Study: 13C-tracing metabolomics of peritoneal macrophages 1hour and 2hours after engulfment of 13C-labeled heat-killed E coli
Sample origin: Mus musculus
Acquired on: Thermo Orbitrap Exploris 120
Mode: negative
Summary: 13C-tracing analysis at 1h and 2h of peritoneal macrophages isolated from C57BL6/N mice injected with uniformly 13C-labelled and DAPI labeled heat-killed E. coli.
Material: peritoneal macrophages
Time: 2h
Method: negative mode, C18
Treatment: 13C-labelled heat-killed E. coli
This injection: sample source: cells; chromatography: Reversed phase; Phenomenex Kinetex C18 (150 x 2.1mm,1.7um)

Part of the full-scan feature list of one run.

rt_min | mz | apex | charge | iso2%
0.67 | 248.997 | 2.3e5 | - | -
0.67 | 332.958 | 1.2e5 | - | -
0.67 | 101.934 | 9.6e4 | - | -
0.67 | 131.944 | 9.3e4 | - | -
0.67 | 480.933 | 8.4e4 | - | -
0.67 | 328.985 | 6.9e4 | - | -
0.67 | 294.094 | 6.2e4 | - | -
0.68 | 128.960 | 3.3e5 | - | -
0.68 | 115.921 | 2.3e5 | - | -
0.68 | 316.984 | 2.2e5 | - | -
0.68 | 131.083 | 9.9e4 | - | -
0.68 | 264.971 | 9.9e4 | - | -
0.68 | 450.944 | 6.2e4 | - | -
0.68 | 398.988 | 1.1e5 | - | -
0.68 | 152.978 | 1.1e5 | - | -
0.68 | 299.006 | 7.3e4 | - | -
0.68 | 482.949 | 6.1e4 | - | -
0.69 | 181.072 | 3.4e5 | - | -
0.69 | 246.981 | 1.2e5 | - | -
0.69 | 466.917 | 8.0e4 | - | -
0.69 | 80.917 | 4.1e5 | - | -
0.69 | 166.994 | 3.4e5 | - | -
0.69 | 234.981 | 1.7e5 | - | -
0.69 | 284.991 | 7.4e4 | - | -
0.69 | 250.955 | 5.9e4 | - | -
0.70 | 84.991 | 4.5e5 | - | -
0.70 | 142.999 | 1.7e5 | - | -
0.70 | 248.939 | 1.1e5 | - | -
0.70 | 382.956 | 1.0e5 | - | -
0.70 | 330.943 | 6.4e4 | - | -
0.70 | 318.943 | 5.8e4 | - | -
0.70 | 398.930 | 8.2e4 | - | -
0.70 | 302.969 | 1.3e5 | - | -
0.70 | 314.969 | 1.0e5 | - | -
0.70 | 300.953 | 9.8e4 | - | -
0.70 | 234.924 | 7.9e4 | - | -
0.70 | 220.965 | 6.8e4 | - | -
0.71 | 232.966 | 1.8e5 | - | -
0.71 | 368.940 | 6.8e4 | - | -
0.71 | 142.975 | 4.8e5 | 1 | -
0.71 | 80.917 | 3.7e5 | - | -
0.71 | 262.955 | 7.6e4 | - | -
0.71 | 316.927 | 6.9e4 | - | -
0.72 | 84.991 | 4.4e5 | - | -
0.72 | 218.950 | 1.2e5 | - | -
0.72 | 94.981 | 9.8e4 | - | -
0.72 | 208.986 | 6.8e4 | - | -
0.72 | 190.955 | 6.7e4 | - | -
0.73 | 160.936 | 5.7e5 | - | -
0.73 | 159.939 | 1.4e5 | - | -
0.73 | 161.936 | 6.9e4 | - | -
0.73 | 103.040 | 3.3e5 | - | -
0.73 | 204.971 | 6.6e4 | - | -
0.74 | 99.007 | 3.6e5 | - | -
0.74 | 166.994 | 2.0e5 | - | -
0.74 | 226.996 | 1.6e5 | 1 | 27
0.74 | 290.945 | 1.3e5 | - | -
0.74 | 195.906 | 9.3e4 | 1 | -
0.74 | 134.895 | 1.9e5 | - | -
0.74 | 118.927 | 5.8e4 | - | -
0.75 | 103.040 | 2.5e5 | - | -
0.75 | 136.892 | 1.0e5 | - | -
0.75 | 78.919 | 3.5e5 | - | -
0.76 | 201.026 | 1.3e5 | - | -
0.76 | 174.992 | 8.9e4 | - | -
0.77 | 217.003 | 5.3e5 | - | -
0.77 | 202.987 | 4.2e5 | - | -
0.77 | 187.010 | 1.3e5 | 1 | -
0.78 | 188.972 | 1.7e5 | - | -
0.78 | 162.893 | 1.7e5 | - | -
0.78 | 217.003 | 5.2e5 | - | -
0.79 | 112.986 | 3.6e5 | - | -
0.79 | 160.893 | 1.3e5 | - | -
0.79 | 120.032 | 2.5e5 | - | -
0.80 | 80.917 | 3.7e5 | - | -
0.81 | 162.893 | 1.9e5 | - | -
0.81 | 160.893 | 1.3e5 | - | -
0.81 | 235.974 | 4.6e5 | - | -
0.81 | 103.040 | 2.9e5 | - | -
0.81 | 136.892 | 1.7e5 | - | -
0.81 | 89.024 | 1.2e5 | - | -
0.81 | 160.977 | 6.8e4 | - | -
0.82 | 126.965 | 4.7e5 | - | -
0.82 | 83.025 | 2.5e5 | - | -
0.82 | 117.929 | 2.2e5 | - | -
0.82 | 101.024 | 1.6e5 | - | -
0.82 | 201.026 | 1.2e5 | - | -
0.82 | 114.934 | 1.1e5 | - | -
0.83 | 120.032 | 2.6e5 | - | -
0.83 | 118.927 | 6.5e4 | - | -
0.84 | 80.917 | 3.6e5 | - | -
0.84 | 103.040 | 2.6e5 | - | -
0.84 | 93.021 | 1.1e5 | - | -
0.84 | 115.040 | 9.2e4 | - | -
0.85 | 101.024 | 1.5e5 | 1 | -
0.85 | 84.991 | 7.6e4 | - | -
0.85 | 136.892 | 1.7e5 | - | -
0.86 | 134.895 | 5.7e5 | - | -
0.86 | 112.986 | 3.6e5 | - | -
0.86 | 135.895 | 6.5e4 | - | -
0.87 | 126.965 | 4.9e5 | - | -
0.88 | 162.893 | 2.0e5 | - | -
0.88 | 80.917 | 3.7e5 | - | -
0.88 | 120.032 | 2.5e5 | - | -
0.89 | 126.965 | 4.8e5 | - | -
0.89 | 112.986 | 3.3e5 | - | -
0.90 | 187.010 | 1.0e5 | - | -
0.91 | 116.972 | 9.3e4 | - | -
0.92 | 126.965 | 4.7e5 | - | -
0.92 | 83.025 | 1.8e5 | - | -
0.93 | 80.917 | 3.7e5 | - | -
0.93 | 112.986 | 3.5e5 | - | -
0.93 | 177.968 | 2.1e5 | - | -
0.93 | 162.893 | 1.9e5 | - | -
0.94 | 78.919 | 3.5e5 | - | -
0.94 | 83.025 | 2.8e5 | 1 | -
0.94 | 159.894 | 1.4e5 | - | -
0.94 | 98.025 | 9.5e4 | - | -
0.94 | 161.894 | 7.9e4 | - | -
0.95 | 235.974 | 5.2e5 | - | -
0.95 | 96.970 | 2.2e5 | - | -
0.95 | 159.894 | 1.2e5 | - | -
0.95 | 114.934 | 1.0e5 | - | -
0.96 | 164.072 | 7.2e4 | - | -
0.97 | 103.040 | 2.9e5 | - | -
0.97 | 162.893 | 2.0e5 | - | -
0.97 | 160.893 | 1.3e5 | - | -
0.97 | 177.968 | 2.1e5 | - | -
0.98 | 235.974 | 4.8e5 | - | -
0.98 | 217.003 | 4.2e5 | - | -
0.98 | 194.906 | 3.4e5 | - | -
0.98 | 96.970 | 2.3e5 | - | -
0.98 | 117.929 | 2.2e5 | - | -
0.98 | 101.024 | 1.5e5 | - | -
1.00 | 217.003 | 4.0e5 | - | -
1.00 | 121.030 | 6.7e4 | - | -
1.00 | 118.927 | 6.0e4 | - | -
1.01 | 235.974 | 4.5e5 | - | -
1.01 | 96.970 | 2.1e5 | - | -
1.01 | 89.024 | 1.2e5 | - | -
1.02 | 78.919 | 3.5e5 | - | -
1.02 | 160.893 | 1.2e5 | - | -
1.02 | 164.072 | 3.9e5 | - | -
1.02 | 143.916 | 1.8e5 | - | -
1.02 | 109.041 | 6.5e4 | - | -
1.03 | 235.974 | 4.7e5 | - | -
1.03 | 127.001 | 4.0e5 | - | -
1.03 | 78.919 | 3.4e5 | - | -
1.03 | 112.986 | 3.3e5 | - | -
1.04 | 83.025 | 3.5e5 | - | -
1.04 | 75.009 | 1.2e5 | - | -
1.04 | 201.026 | 1.1e5 | - | -
1.04 | 74.025 | 7.1e4 | - | -
1.06 | 112.986 | 3.0e5 | - | -
1.06 | 217.003 | 4.0e5 | - | -
1.06 | 80.917 | 3.6e5 | - | -
1.06 | 235.974 | 5.2e5 | - | -
1.06 | 103.040 | 2.6e5 | - | -
1.06 | 177.968 | 2.3e5 | - | -
1.07 | 89.024 | 1.1e5 | - | -
1.08 | 127.001 | 4.0e5 | - | -
1.08 | 78.919 | 3.5e5 | - | -
1.09 | 120.032 | 2.6e5 | - | -
1.09 | 201.026 | 1.4e5 | - | -
1.09 | 238.870 | 6.0e4 | - | -
1.09 | 112.986 | 3.1e5 | - | -
1.09 | 94.981 | 8.5e4 | - | -
1.09 | 84.991 | 6.1e4 | - | -
1.10 | 115.040 | 9.7e4 | - | -
1.10 | 103.040 | 2.4e5 | - | -
1.11 | 143.916 | 1.6e5 | - | -
1.11 | 78.919 | 3.6e5 | - | -
1.11 | 114.934 | 1.0e5 | - | -
1.11 | 120.032 | 2.7e5 | - | -
1.11 | 177.968 | 2.4e5 | - | -
1.11 | 201.026 | 1.3e5 | - | -
1.12 | 162.893 | 1.9e5 | - | -
1.13 | 235.974 | 5.1e5 | - | -
1.13 | 126.965 | 4.8e5 | - | -
1.13 | 217.003 | 4.1e5 | - | -
1.13 | 80.917 | 3.7e5 | - | -
1.13 | 160.893 | 1.3e5 | - | -
1.14 | 164.072 | 5.0e5 | - | -
1.14 | 201.026 | 1.3e5 | - | -
1.15 | 96.970 | 1.5e5 | - | -
1.16 | 194.906 | 3.4e5 | - | -
1.17 | 89.024 | 1.1e5 | - | -
1.17 | 80.917 | 3.8e5 | - | -
1.17 | 120.032 | 2.6e5 | - | -
1.17 | 187.010 | 1.3e5 | - | -
1.18 | 93.021 | 1.2e5 | - | -
1.19 | 217.003 | 3.9e5 | - | -
1.19 | 78.919 | 3.6e5 | - | -
1.20 | 112.986 | 3.1e5 | - | -
1.20 | 103.040 | 2.4e5 | - | -
1.21 | 160.893 | 1.2e5 | - | -
1.21 | 78.919 | 3.3e5 | - | -
1.21 | 120.032 | 2.6e5 | - | -
1.22 | 80.917 | 3.8e5 | - | -
1.22 | 201.026 | 1.3e5 | - | -
1.22 | 235.974 | 5.1e5 | - | -
1.22 | 98.025 | 1.0e5 | - | -
1.22 | 115.040 | 9.0e4 | - | -
1.23 | 68.014 | 1.7e5 | - | -
1.23 | 143.916 | 1.6e5 | - | -
1.23 | 75.009 | 1.3e5 | - | -
1.23 | 159.894 | 1.3e5 | - | -
1.23 | 74.025 | 6.9e4 | - | -
1.23 | 103.040 | 2.4e5 | - | -
1.23 | 160.893 | 1.3e5 | - | -
1.24 | 126.965 | 4.6e5 | - | -
1.24 | 235.974 | 5.3e5 | 1 | -
1.24 | 217.003 | 3.7e5 | - | -
1.24 | 120.032 | 2.5e5 | - | -
1.24 | 201.026 | 1.4e5 | - | -
1.24 | 84.991 | 6.5e4 | - | -
1.25 | 80.917 | 3.5e5 | - | -
1.25 | 160.893 | 1.3e5 | - | -
1.25 | 116.972 | 1.0e5 | - | -
1.25 | 114.934 | 9.8e4 | - | -
1.26 | 162.893 | 1.8e5 | - | -
1.26 | 103.040 | 2.3e5 | - | -
1.27 | 78.919 | 3.4e5 | - | -
1.28 | 159.894 | 1.2e5 | - | -
1.28 | 126.965 | 4.7e5 | - | -
1.28 | 201.026 | 1.3e5 | - | -
1.29 | 235.974 | 5.3e5 | - | -
1.29 | 112.986 | 3.2e5 | - | -
1.29 | 158.893 | 7.6e4 | - | -
1.31 | 217.003 | 3.8e5 | - | -
1.31 | 78.919 | 3.4e5 | - | -
1.31 | 120.032 | 2.6e5 | - | -
1.32 | 103.040 | 2.4e5 | - | -
1.33 | 112.986 | 3.2e5 | - | -
1.33 | 121.030 | 6.2e4 | - | -
1.34 | 80.917 | 3.6e5 | - | -
1.34 | 101.024 | 1.4e5 | - | -
1.35 | 114.934 | 9.6e4 | - | -
1.35 | 103.040 | 2.4e5 | - | -
1.36 | 201.026 | 1.2e5 | - | -
1.36 | 126.965 | 4.6e5 | - | -
1.36 | 80.917 | 3.6e5 | - | -
1.36 | 89.024 | 1.1e5 | - | -
1.36 | 84.991 | 6.1e4 | - | -
1.37 | 160.893 | 1.2e5 | - | -
1.37 | 132.923 | 9.0e4 | - | -
1.37 | 240.871 | 8.6e4 | - | -
1.38 | 162.893 | 1.9e5 | - | -
1.38 | 114.934 | 1.0e5 | - | -
1.39 | 176.950 | 6.1e4 | - | -
1.39 | 194.906 | 2.9e5 | - | -
1.39 | 187.010 | 1.2e5 | - | -
1.39 | 102.957 | 6.9e4 | - | -
1.40 | 126.965 | 4.6e5 | - | -
1.40 | 112.986 | 3.2e5 | - | -
1.40 | 101.024 | 1.4e5 | - | -
1.41 | 235.974 | 5.5e5 | - | -
1.41 | 162.893 | 1.9e5 | - | -
1.42 | 143.916 | 1.9e5 | - | -
1.42 | 159.894 | 1.2e5 | - | -
1.42 | 187.010 | 1.1e5 | - | -
1.42 | 158.893 | 7.1e4 | - | -
1.42 | 80.917 | 3.5e5 | - | -
1.42 | 160.893 | 1.3e5 | - | -
1.43 | 112.986 | 3.1e5 | - | -
1.43 | 120.032 | 2.6e5 | - | -
1.43 | 78.919 | 3.5e5 | - | -
1.44 | 115.040 | 8.8e4 | 1 | -
1.44 | 141.017 | 5.4e5 | - | -
1.44 | 201.026 | 1.3e5 | - | -
1.44 | 98.025 | 8.5e4 | - | -
1.44 | 96.960 | 7.0e4 | - | -
1.45 | 101.024 | 1.3e5 | - | -
1.45 | 164.896 | 8.3e4 | - | -
1.46 | 235.974 | 5.3e5 | - | -
1.46 | 126.965 | 4.9e5 | - | -
1.46 | 103.040 | 2.5e5 | - | -
1.46 | 187.010 | 1.1e5 | - | -
1.46 | 158.893 | 6.7e4 | - | -
1.47 | 118.927 | 6.5e4 | - | -
1.47 | 83.025 | 2.5e5 | - | -
1.47 | 162.893 | 1.9e5 | - | -
1.47 | 68.014 | 1.1e5 | - | -
1.47 | 98.025 | 8.5e4 | - | -
1.47 | 80.917 | 3.6e5 | - | -
1.47 | 78.919 | 3.4e5 | - | -
1.48 | 126.965 | 4.6e5 | - | -
1.48 | 103.040 | 2.3e5 | - | -
1.48 | 101.024 | 1.3e5 | - | -
1.49 | 194.906 | 3.1e5 | - | -
1.50 | 101.024 | 1.3e5 | - | -
1.51 | 126.965 | 4.6e5 | - | -
1.51 | 194.906 | 3.2e5 | - | -
1.51 | 78.919 | 3.3e5 | - | -
1.51 | 98.025 | 9.3e4 | - | -
1.51 | 161.022 | 6.9e4 | - | -
1.51 | 83.025 | 2.4e5 | - | -
1.52 | 80.917 | 3.7e5 | - | -
1.53 | 235.974 | 5.5e5 | 1 | -
1.53 | 103.040 | 2.3e5 | - | -
1.53 | 164.896 | 7.8e4 | - | -
1.53 | 84.991 | 6.9e4 | - | -
1.54 | 127.001 | 4.0e5 | - | -
1.54 | 177.968 | 2.4e5 | - | -
1.55 | 80.917 | 3.4e5 | - | -
1.56 | 112.986 | 3.5e5 | - | -
1.56 | 78.919 | 3.3e5 | - | -
1.57 | 120.032 | 2.4e5 | - | -
1.58 | 217.003 | 4.0e5 | - | -
1.58 | 159.894 | 1.0e5 | - | -
1.58 | 162.893 | 1.8e5 | - | -
1.59 | 121.030 | 6.1e4 | - | -
1.59 | 118.927 | 5.8e4 | - | -
1.59 | 177.968 | 2.6e5 | - | -
1.59 | 84.991 | 6.3e4 | - | -
1.60 | 103.040 | 2.4e5 | - | -
1.60 | 235.974 | 5.6e5 | - | -
1.60 | 127.001 | 4.1e5 | - | -
1.60 | 112.986 | 3.6e5 | - | -
1.60 | 101.024 | 1.5e5 | - | -
1.60 | 164.896 | 6.7e4 | - | -
1.61 | 217.003 | 4.2e5 | - | -
1.61 | 89.024 | 1.0e5 | - | -
1.61 | 126.965 | 4.8e5 | - | -
1.61 | 80.917 | 3.5e5 | - | -
1.61 | 78.919 | 3.5e5 | - | -
1.62 | 176.950 | 6.3e4 | - | -
1.62 | 172.994 | 6.1e4 | - | -
1.63 | 120.032 | 2.6e5 | - | -
1.63 | 217.003 | 4.6e5 | - | -
1.63 | 202.987 | 3.6e5 | - | -
1.63 | 201.026 | 1.4e5 | - | -
1.64 | 127.001 | 4.0e5 | - | -
1.65 | 159.894 | 1.1e5 | - | -
1.65 | 160.893 | 1.0e5 | - | -
1.65 | 121.030 | 7.2e4 | - | -
1.65 | 112.986 | 4.0e5 | - | -
1.66 | 68.014 | 1.3e5 | - | -
1.66 | 98.025 | 8.4e4 | - | -
1.67 | 187.098 | 1.6e5 | 1 | -
1.67 | 163.953 | 6.7e4 | - | -
1.67 | 172.994 | 6.6e4 | - | -
1.67 | 103.040 | 5.4e5 | - | -
1.67 | 83.025 | 2.7e5 | - | -
1.68 | 134.047 | 2.6e5 | - | -
1.69 | 78.919 | 3.4e5 | - | -
1.69 | 188.972 | 2.2e5 | - | -
1.69 | 199.007 | 1.2e5 | - | -
1.69 | 253.061 | 6.6e4 | - | -
1.69 | 112.986 | 4.3e5 | - | -
1.69 | 221.958 | 2.4e5 | - | -
1.69 | 176.970 | 8.0e4 | - | -
1.69 | 164.072 | 7.2e4 | - | -
1.70 | 143.916 | 2.4e5 | - | -
1.70 | 201.026 | 1.5e5 | - | -
1.70 | 187.010 | 1.5e5 | - | -
1.70 | 176.950 | 8.2e4 | - | -
1.70 | 247.119 | 7.1e4 | - | -
1.70 | 261.128 | 6.6e4 | - | -
1.70 | 217.003 | 4.8e5 | - | -
1.70 | 177.968 | 2.9e5 | - | -
1.70 | 116.907 | 2.2e5 | - | -
1.70 | 174.955 | 1.7e5 | - | -
1.70 | 293.151 | 1.6e5 | - | -
1.70 | 268.059 | 9.9e4 | - | -
1.70 | 160.897 | 8.3e4 | - | -
1.70 | 586.916 | 7.8e4 | 3 | -
1.70 | 120.901 | 7.3e4 | - | -
1.70 | 880.878 | 6.3e4 | 2 | -
1.71 | 267.081 | 2.7e5 | 1 | -
1.71 | 273.098 | 2.4e5 | 1 | -
1.71 | 118.904 | 1.9e5 | - | -
1.71 | 232.975 | 1.5e5 | - | -
1.71 | 201.113 | 1.5e5 | 1 | -
1.71 | 199.098 | 7.8e4 | - | -
1.71 | 222.956 | 7.5e4 | - | -
1.71 | 275.114 | 2.6e5 | 1 | -
1.71 | 375.166 | 8.9e4 | - | -
1.71 | 375.039 | 8.1e4 | - | -
1.71 | 218.960 | 7.6e4 | - | -
1.71 | 106.041 | 6.3e4 | - | -
1.72 | 259.119 | 3.5e5 | 1 | -
1.72 | 261.134 | 5.2e5 | 1 | 23
1.72 | 243.171 | 2.4e5 | 1 | -
1.72 | 220.960 | 1.9e5 | - | -
1.72 | 85.029 | 1.9e5 | - | -
1.72 | 414.236 | 1.3e5 | - | -
1.72 | 327.135 | 1.2e5 | - | -
1.72 | 917.970 | 6.9e4 | 1 | -
1.73 | 185.028 | 2.0e5 | - | -
1.73 | 201.026 | 1.7e5 | - | -
1.73 | 213.012 | 8.1e4 | - | -
1.73 | 360.239 | 9.8e4 | - | -
1.73 | 389.182 | 7.2e4 | - | -
1.73 | 199.025 | 5.8e4 | - | -
1.74 | 273.134 | 9.9e4 | - | -
1.74 | 256.155 | 6.8e4 | - | -
1.74 | 207.012 | 3.1e5 | - | -
1.74 | 182.010 | 2.4e5 | - | -
1.74 | 277.156 | 2.2e5 | - | -
